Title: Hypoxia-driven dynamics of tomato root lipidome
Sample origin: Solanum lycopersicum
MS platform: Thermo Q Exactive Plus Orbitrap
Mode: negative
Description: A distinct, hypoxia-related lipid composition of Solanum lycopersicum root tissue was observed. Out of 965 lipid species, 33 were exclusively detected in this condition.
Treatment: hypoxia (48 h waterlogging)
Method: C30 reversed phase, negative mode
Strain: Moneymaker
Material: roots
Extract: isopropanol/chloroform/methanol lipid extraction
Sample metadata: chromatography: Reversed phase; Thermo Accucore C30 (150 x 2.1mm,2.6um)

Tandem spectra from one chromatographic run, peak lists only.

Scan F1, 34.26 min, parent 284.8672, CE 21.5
252.8770 ... 100; 158.8898 ... 11; 112.9842 ... 10; 284.8672 ... 5

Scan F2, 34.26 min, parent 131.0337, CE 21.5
87.0435 ... 100; 131.0335 ... 57; 85.0643 ... 39; 113.9247 ... 37; 59.0123 ... 14

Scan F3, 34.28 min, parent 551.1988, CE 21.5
112.9842 ... 100; 68.9942 ... 11

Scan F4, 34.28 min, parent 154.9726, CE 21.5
112.9842 ... 100; 60.9856 ... 29; 68.9942 ... 19; 58.9899 ... 10; 69.9584 ... 4; 69.9627 ... 2; 154.9726 ... 2

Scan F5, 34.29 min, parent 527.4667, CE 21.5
527.4667 ... 100; 241.9124 ... 5; 212.9102 ... 4; 112.9842 ... 3; 91.0204 ... 2; 435.4215 ... 2; 296.8396 ... 1; 199.8498 ... 1; 232.7848 ... 1

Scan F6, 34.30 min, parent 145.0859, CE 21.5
115.9194 ... 100; 100.9322 ... 38; 83.0487 ... 36; 101.0594 ... 34; 145.0861 ... 27; 99.0802 ... 17; 70.9799 ... 14; 116.9194 ... 9; 70.9757 ... 8; 116.9268 ... 7; 77.9128 ... 4; 81.0331 ... 4; 129.8953 ... 4

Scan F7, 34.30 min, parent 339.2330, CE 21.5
339.2330 ... 100; 163.1115 ... 4

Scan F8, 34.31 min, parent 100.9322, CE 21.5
100.9322 ... 100; 57.0333 ... 4

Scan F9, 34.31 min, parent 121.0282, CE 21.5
121.0282 ... 100; 70.0724 ... 21; 78.6134 ... 3

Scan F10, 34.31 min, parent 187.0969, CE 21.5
187.0970 ... 100; 125.0959 ... 46; 159.8929 ... 37; 158.8919 ... 29; 143.8978 ... 22; 142.8971 ... 15; 70.1012 ... 14; 99.9244 ... 6; 115.9195 ... 5; 116.9268 ... 4; 59.0123 ... 4; 126.0996 ... 3; 169.0860 ... 3; 129.0549 ... 2; 141.1272 ... 2; 143.1073 ... 2; 100.9320 ... 2; 96.0715 ... 2

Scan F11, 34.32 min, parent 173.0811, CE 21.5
173.0810 ... 100; 111.0802 ... 45; 69.9591 ... 30; 112.9843 ... 16; 59.0123 ... 13; 78.9531 ... 10; 129.0904 ... 7; 156.8939 ... 5; 127.1118 ... 5; 129.0540 ... 5; 76.9572 ... 4; 155.8861 ... 4; 116.0144 ... 3; 57.0329 ... 3; 122.8910 ... 3; 57.0020 ... 3; 93.9419 ... 3; 120.0758 ... 3

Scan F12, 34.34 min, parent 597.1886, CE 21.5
158.9745 ... 100; 115.9195 ... 46; 100.9323 ... 21; 112.9841 ... 19; 133.0676 ... 6; 91.0208 ... 6; 505.4922 ... 5; 435.2909 ... 4; 101.0649 ... 4; 292.8545 ... 4

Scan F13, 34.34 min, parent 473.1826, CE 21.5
112.9842 ... 100; 68.9941 ... 11; 129.9918 ... 5; 177.9817 ... 4; 101.9549 ... 3; 181.0937 ... 3

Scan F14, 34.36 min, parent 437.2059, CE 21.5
112.9842 ... 100; 68.9942 ... 10

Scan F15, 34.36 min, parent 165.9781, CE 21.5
165.9781 ... 100; 134.0057 ... 1

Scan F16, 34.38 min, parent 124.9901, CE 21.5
96.9586 ... 100; 124.9900 ... 91; 70.9730 ... 12; 64.0050 ... 11

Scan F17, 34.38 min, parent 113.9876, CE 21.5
68.9943 ... 100; 69.9976 ... 85; 113.9877 ... 18; 59.0488 ... 6; 57.0331 ... 2

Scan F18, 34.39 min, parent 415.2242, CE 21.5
69.6648 ... 100; 69.6607 ... 19; 212.9099 ... 14; 400.9444 ... 11; 154.8317 ... 10; 97.2682 ... 9; 50.7322 ... 9; 81.4682 ... 9; 69.5563 ... 8; 61.4009 ... 8; 64.3269 ... 8

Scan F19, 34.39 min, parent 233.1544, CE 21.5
233.1522 ... 100; 138.9988 ... 30; 201.9404 ... 22; 200.9394 ... 20; 159.8930 ... 9; 112.9842 ... 9; 188.9425 ... 7; 158.8923 ... 5; 157.8843 ... 4; 201.8643 ... 4; 200.8660 ... 3; 70.8785 ... 3; 158.8831 ... 2; 100.9243 ... 2; 137.0028 ... 2; 120.0806 ... 1; 176.9413 ... 1; 158.9306 ... 1; 74.9426 ... 1

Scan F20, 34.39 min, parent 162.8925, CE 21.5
162.8925 ... 100; 118.9913 ... 5; 119.0494 ... 3; 91.0208 ... 2

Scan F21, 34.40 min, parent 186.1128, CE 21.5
186.1127 ... 100; 125.0959 ... 53; 158.8920 ... 32; 142.8973 ... 20; 112.9845 ... 3; 99.9243 ... 3; 59.0122 ... 3; 84.9370 ... 2

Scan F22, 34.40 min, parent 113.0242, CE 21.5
68.9943 ... 100

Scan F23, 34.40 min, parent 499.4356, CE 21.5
499.4354 ... 100; 68.9375 ... 40; 112.9844 ... 8; 68.9417 ... 6; 407.3908 ... 5; 243.1243 ... 3; 370.4323 ... 2; 341.3920 ... 2; 133.0318 ... 2; 92.0395 ... 2; 61.9868 ... 2

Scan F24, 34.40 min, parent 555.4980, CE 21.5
555.4982 ... 100; 463.4529 ... 4; 91.0205 ... 3; 133.0677 ... 2; 58.9692 ... 1; 112.9840 ... 1; 543.6332 ... 1; 65.0088 ... 1

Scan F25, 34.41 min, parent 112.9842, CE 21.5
68.9943 ... 100; 112.9843 ... 9

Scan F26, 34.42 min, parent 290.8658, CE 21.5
258.8757 ... 100; 164.8879 ... 11; 69.9587 ... 9; 258.8472 ... 3; 69.9629 ... 2; 112.9840 ... 2; 290.8673 ... 2

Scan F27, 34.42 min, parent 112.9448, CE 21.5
68.9942 ... 100; 59.0488 ... 2

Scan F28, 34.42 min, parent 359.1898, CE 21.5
70.0417 ... 100; 233.1653 ... 67; 112.9841 ... 50; 70.0376 ... 26; 359.1851 ... 25

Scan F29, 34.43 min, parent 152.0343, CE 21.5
152.0342 ... 100; 71.0872 ... 7; 122.0359 ... 6; 71.0907 ... 5; 71.0814 ... 4; 109.0282 ... 2; 105.0822 ... 2

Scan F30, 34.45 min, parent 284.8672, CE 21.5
252.8770 ... 100; 158.8896 ... 14; 112.9840 ... 8; 252.9034 ... 5; 284.8662 ... 4

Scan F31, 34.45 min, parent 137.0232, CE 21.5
93.0332 ... 100; 137.0235 ... 92; 93.0441 ... 25; 108.0199 ... 22; 90.9093 ... 6

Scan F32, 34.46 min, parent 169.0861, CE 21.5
125.0959 ... 100; 169.0860 ... 50; 70.0941 ... 46; 97.0644 ... 12; 125.0595 ... 10; 132.1136 ... 5; 134.8637 ... 5

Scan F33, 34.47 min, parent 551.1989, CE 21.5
112.9842 ... 100; 68.9942 ... 11

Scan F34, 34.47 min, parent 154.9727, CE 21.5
112.9842 ... 100; 60.9856 ... 26; 68.9943 ... 19; 58.9900 ... 11; 154.9727 ... 2; 101.0369 ... 2

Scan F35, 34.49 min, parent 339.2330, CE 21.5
339.2329 ... 100; 163.1114 ... 3

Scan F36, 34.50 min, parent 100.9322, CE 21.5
100.9321 ... 100; 70.0735 ... 15; 70.0693 ... 11; 75.9511 ... 3

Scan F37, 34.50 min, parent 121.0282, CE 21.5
121.0282 ... 100; 70.1038 ... 27; 61.9868 ... 3; 52.9271 ... 3; 53.0130 ... 3

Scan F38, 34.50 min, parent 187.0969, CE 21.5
187.0969 ... 100; 125.0958 ... 46; 159.8928 ... 38; 158.8920 ... 33; 143.8978 ... 24; 142.8972 ... 21; 99.9244 ... 8; 115.9194 ... 7; 116.9270 ... 5; 59.0124 ... 4; 126.0994 ... 4; 125.0598 ... 3; 169.0863 ... 3; 143.0702 ... 3; 141.1268 ... 2; 143.1059 ... 2; 94.9472 ... 2

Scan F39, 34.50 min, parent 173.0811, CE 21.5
173.0811 ... 100; 111.0801 ... 48; 68.9779 ... 41; 68.9822 ... 31; 112.9842 ... 13; 78.9531 ... 11; 59.0123 ... 9; 155.8855 ... 6; 127.1121 ... 5; 156.8938 ... 5; 129.0908 ... 4; 76.9575 ... 4; 75.0072 ... 4; 59.0895 ... 3

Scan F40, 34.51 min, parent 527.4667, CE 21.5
527.4664 ... 100; 241.9135 ... 6; 212.9101 ... 4; 112.9842 ... 4; 435.4207 ... 3; 91.0209 ... 2; 215.9346 ... 2; 116.9270 ... 1; 199.8501 ... 1; 93.0166 ... 1; 115.9194 ... 1; 86.0828 ... 1
